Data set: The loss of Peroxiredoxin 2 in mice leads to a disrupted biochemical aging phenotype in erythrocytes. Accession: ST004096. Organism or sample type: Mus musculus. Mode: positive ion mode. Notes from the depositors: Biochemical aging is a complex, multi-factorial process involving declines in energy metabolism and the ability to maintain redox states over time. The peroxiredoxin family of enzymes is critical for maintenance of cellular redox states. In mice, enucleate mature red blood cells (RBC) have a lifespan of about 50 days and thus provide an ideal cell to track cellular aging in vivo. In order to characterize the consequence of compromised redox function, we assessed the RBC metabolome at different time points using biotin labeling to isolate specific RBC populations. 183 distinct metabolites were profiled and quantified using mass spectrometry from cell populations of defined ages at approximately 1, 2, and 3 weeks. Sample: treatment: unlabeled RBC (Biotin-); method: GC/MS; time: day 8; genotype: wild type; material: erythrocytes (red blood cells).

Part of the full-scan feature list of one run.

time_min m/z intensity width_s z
10.72 254.2 8.2e4 1 -
10.74 316.0 2.0e5 2 -
10.74 133.0 1.7e5 2 -
10.74 213.2 1.2e5 1 -
10.74 57.1 8.3e4 2 -
10.74 103.0 8.2e4 1 -
10.74 299.3 7.4e4 2 -
10.74 168.3 6.7e4 2 -
10.74 143.2 6.4e4 1 -
10.74 129.1 2.8e5 1 -
10.74 218.1 2.6e5 1 -
10.74 214.1 2.6e5 1 -
10.74 146.0 2.5e5 2 -
10.74 88.1 2.4e5 1 1
10.74 172.4 2.4e5 1 -
10.74 219.1 2.3e5 1 1
10.74 133.2 2.3e5 1 1
10.74 114.4 2.3e5 2 -
10.74 102.1 2.2e5 1 -
10.74 131.1 2.2e5 1 -
10.74 229.3 2.1e5 1 -
10.74 202.1 2.1e5 1 -
10.74 329.3 1.6e5 1 -
10.74 127.1 1.6e5 1 -
10.74 132.0 1.5e5 1 -
10.74 85.3 1.5e5 1 -
10.74 116.2 1.5e5 1 -
10.74 55.0 1.5e5 1 -
10.74 117.0 1.4e5 2 -
10.74 71.0 1.4e5 1 -
10.74 140.3 1.4e5 1 -
10.74 203.2 1.3e5 1 -
10.74 201.2 1.3e5 1 -
10.74 77.1 1.2e5 2 -
10.74 217.2 1.2e5 1 -
10.74 160.1 1.1e5 1 -
10.74 99.2 1.1e5 1 -
10.74 69.1 1.0e5 1 -
10.74 212.4 8.6e4 1 -
10.74 58.2 7.7e4 2 -
